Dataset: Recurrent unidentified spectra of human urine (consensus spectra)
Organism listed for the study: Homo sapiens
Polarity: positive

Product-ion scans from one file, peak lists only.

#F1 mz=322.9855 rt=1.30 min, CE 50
MAJOR [over 20%] at m/z 219.018; 201.007; 182.996; 173.012; 155.001; 135.008; 116.997; 56.965.
MINOR [up to 20%] at m/z 237.028; 191.022; 187.028; 175.028; 164.986; 158.996; 157.017; 153.018; 136.991; 131.993; 127.007; 110.071; 98.987; 95.060.

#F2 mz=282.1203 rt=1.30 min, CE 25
MAJOR [over 20%] at m/z 150.078.
MINOR [up to 20%] at m/z 282.121.

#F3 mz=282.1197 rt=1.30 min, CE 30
MAJOR [over 20%] at m/z 150.077.

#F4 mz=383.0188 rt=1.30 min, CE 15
MAJOR [over 20%] at m/z 340.997; 322.986.
MINOR [up to 20%] at m/z 365.104; 321.156; 303.076; 261.040; 243.029; 166.073.

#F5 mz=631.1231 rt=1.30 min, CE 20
MAJOR [over 20%] at m/z 175.023.
MINOR [up to 20%] at m/z 327.057; 193.033.

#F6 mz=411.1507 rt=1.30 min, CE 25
MAJOR [over 20%] at m/z 235.119.

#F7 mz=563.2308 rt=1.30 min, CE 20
MAJOR [over 20%] at m/z 346.125; 214.083.
MINOR [up to 20%] at m/z 218.114; 201.087.

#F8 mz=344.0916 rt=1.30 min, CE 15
MAJOR [over 20%] at m/z 344.091.
MINOR [up to 20%] at m/z 327.202; 326.081; 269.059; 168.102; 168.066; 150.055.

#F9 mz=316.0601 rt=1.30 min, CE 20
MAJOR [over 20%] at m/z 316.060; 114.066.
MINOR [up to 20%] at m/z 203.123; 202.119.

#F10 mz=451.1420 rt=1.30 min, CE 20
MAJOR [over 20%] at m/z 451.142.
MINOR [up to 20%] at m/z 372.060; 354.050; 287.074; 277.096; 275.095; 274.092; 268.970; 246.029.

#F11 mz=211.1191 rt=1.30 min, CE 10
MAJOR [over 20%] at m/z 211.119.
MINOR [up to 20%] at m/z 211.073; 211.003.

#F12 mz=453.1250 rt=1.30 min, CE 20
MAJOR [over 20%] at m/z 114.066.
MINOR [up to 20%] at m/z 453.126; 321.131; 210.088.

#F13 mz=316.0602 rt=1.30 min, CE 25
MAJOR [over 20%] at m/z 316.060; 114.066.

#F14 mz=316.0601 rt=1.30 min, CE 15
MAJOR [over 20%] at m/z 316.060; 114.066.
MINOR [up to 20%] at m/z 298.056; 203.123; 202.119.

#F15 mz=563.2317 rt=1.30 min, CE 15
MAJOR [over 20%] at m/z 346.125.
MINOR [up to 20%] at m/z 218.114; 214.083; 201.087.

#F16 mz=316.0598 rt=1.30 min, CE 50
MAJOR [over 20%] at m/z 114.066.
MINOR [up to 20%] at m/z 113.058; 98.035.

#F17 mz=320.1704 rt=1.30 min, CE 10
MAJOR [over 20%] at m/z 320.170.
MINOR [up to 20%] at m/z 302.098; 296.913; 159.064; 147.076; 145.049; 116.070; 114.065.

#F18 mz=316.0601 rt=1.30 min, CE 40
MAJOR [over 20%] at m/z 114.066.
MINOR [up to 20%] at m/z 113.059.

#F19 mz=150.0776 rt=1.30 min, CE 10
MAJOR [over 20%] at m/z 150.078.

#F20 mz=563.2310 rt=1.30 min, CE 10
MAJOR [over 20%] at m/z 346.124.
MINOR [up to 20%] at m/z 218.114; 201.087.

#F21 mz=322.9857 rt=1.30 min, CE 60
MAJOR [over 20%] at m/z 201.007; 182.997; 173.012; 155.002; 116.997; 110.071; 56.965.
MINOR [up to 20%] at m/z 219.018; 191.023; 187.027; 178.227; 175.028; 164.986; 158.997; 157.017; 147.063; 146.060; 145.017; 140.986; 136.991; 135.008; 127.007; 116.985; 116.966; 114.066; 109.076; 98.987; 88.039; 84.081; 84.044; 83.060; 70.065; 56.049.

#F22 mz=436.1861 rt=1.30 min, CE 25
MAJOR [over 20%] at m/z 436.186; 419.159; 376.091; 356.127; 306.075; 305.091; 298.139; 288.065; 270.054; 252.134; 246.145; 229.118; 191.048; 184.071; 169.060; 146.027; 86.096.
MINOR [up to 20%] at m/z 330.111; 323.102; 314.996; 310.122; 300.155; 297.156; 287.081; 282.145; 271.038; 260.069; 242.059; 237.123; 212.091; 201.032; 174.021; 167.045; 156.076; 132.101; 87.055.

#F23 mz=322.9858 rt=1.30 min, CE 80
MAJOR [over 20%] at m/z 173.012; 155.002; 56.965.
MINOR [up to 20%] at m/z 201.007; 147.063; 146.060; 145.017; 136.991; 135.008; 127.007; 116.997; 116.966; 110.072; 98.987; 95.060; 93.045; 90.948; 83.060; 56.049; 55.018.

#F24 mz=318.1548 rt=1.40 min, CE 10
MAJOR [over 20%] at m/z 318.155.
MINOR [up to 20%] at m/z 300.119; 258.117; 257.113; 170.969; 125.070; 116.070.

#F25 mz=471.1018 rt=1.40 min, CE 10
MAJOR [over 20%] at m/z 471.104.
MINOR [up to 20%] at m/z 453.093; 453.055; 411.059; 396.070; 395.077; 378.061; 349.060; 300.048; 295.072; 241.082; 225.016; 223.021.

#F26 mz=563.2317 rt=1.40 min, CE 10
MAJOR [over 20%] at m/z 346.125.
MINOR [up to 20%] at m/z 563.237; 433.300; 405.947; 303.735; 288.226; 282.934; 272.306; 262.975; 248.062; 218.114; 217.786; 205.007; 201.088; 178.225; 156.135; 73.105.

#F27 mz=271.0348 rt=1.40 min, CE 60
MAJOR [over 20%] at m/z 158.012; 140.002; 135.008; 116.997; 56.965.
MINOR [up to 20%] at m/z 183.008; 176.983; 176.023; 172.028; 158.972; 121.991; 114.066; 98.987; 84.081; 70.065; 56.050.

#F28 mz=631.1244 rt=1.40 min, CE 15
MAJOR [over 20%] at m/z 327.057; 175.023.
MINOR [up to 20%] at m/z 628.583; 524.279; 489.015; 454.152; 450.059; 428.356; 371.911; 366.398; 224.929; 194.846; 102.118; 78.927.

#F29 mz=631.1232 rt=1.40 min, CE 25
MAJOR [over 20%] at m/z 175.023.
MINOR [up to 20%] at m/z 566.445; 518.439; 496.494; 492.719; 485.106; 477.964; 395.108; 347.690; 321.999; 276.994; 204.087; 137.066; 62.034; 61.994.

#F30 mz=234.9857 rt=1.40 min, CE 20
MAJOR [over 20%] at m/z 217.013; 181.993; 152.981; 134.970; 91.964.
MINOR [up to 20%] at m/z 234.984; 216.976; 207.054; 193.002; 191.980; 190.996; 189.044; 188.981; 179.107; 174.992; 173.970; 163.028; 156.981; 148.986; 148.061; 147.991; 145.975; 144.991; 119.996; 109.975.

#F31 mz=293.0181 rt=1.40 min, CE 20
MAJOR [over 20%] at m/z 232.986; 214.975; 132.970.
MINOR [up to 20%] at m/z 265.060; 250.997; 249.995; 249.029; 247.050; 229.119; 205.986; 193.002; 188.996; 186.981; 174.992; 150.980; 149.024.

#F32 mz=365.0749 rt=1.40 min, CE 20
MAJOR [over 20%] at m/z 365.076; 347.065; 265.060.
MINOR [up to 20%] at m/z 319.061; 319.034; 301.022; 290.035; 283.070; 283.013; 276.018; 275.016; 247.049; 246.063; 245.059; 244.047; 243.044; 219.018; 217.002; 201.007; 193.002; 189.007; 187.028; 179.003; 177.999; 174.992; 170.997; 156.981; 137.043; 136.040.

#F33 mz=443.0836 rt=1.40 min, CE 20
MAJOR [over 20%] at m/z 383.050; 365.041; 267.059.
MINOR [up to 20%] at m/z 407.050; 401.060; 381.072; 363.061; 361.046; 354.052; 337.082; 333.014; 313.023; 289.046; 272.992; 271.035; 253.025; 221.065; 218.980; 217.002; 200.969; 199.021.

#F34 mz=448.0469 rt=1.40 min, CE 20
MAJOR [over 20%] at m/z 386.046.
MINOR [up to 20%] at m/z 448.047; 369.021; 342.037; 341.025; 299.013; 274.012; 267.041; 265.026; 199.083; 149.024; 85.101; 71.086; 57.070.

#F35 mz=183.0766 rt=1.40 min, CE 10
MAJOR [over 20%] at m/z 183.077.
MINOR [up to 20%] at m/z 159.969; 158.988; 141.959; 123.055.

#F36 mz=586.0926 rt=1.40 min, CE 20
MAJOR [over 20%] at m/z 396.007; 377.997.
MINOR [up to 20%] at m/z 378.995; 359.987; 334.007; 315.996; 288.001; 244.012.

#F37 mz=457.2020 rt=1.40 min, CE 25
MAJOR [over 20%] at m/z 240.096.
MINOR [up to 20%] at m/z 229.155; 223.069; 126.066; 117.085.

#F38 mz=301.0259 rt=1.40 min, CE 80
MAJOR [over 20%] at m/z 158.988; 116.966.
MINOR [up to 20%] at m/z 170.977; 152.966; 140.977; 130.982; 115.982; 109.064; 98.956; 80.945; 70.065; 56.965; 55.018.

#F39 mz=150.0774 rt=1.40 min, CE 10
MAJOR [over 20%] at m/z 150.077.

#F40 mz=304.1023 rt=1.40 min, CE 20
MAJOR [over 20%] at m/z 304.102; 172.060.
MINOR [up to 20%] at m/z 258.117; 141.018.
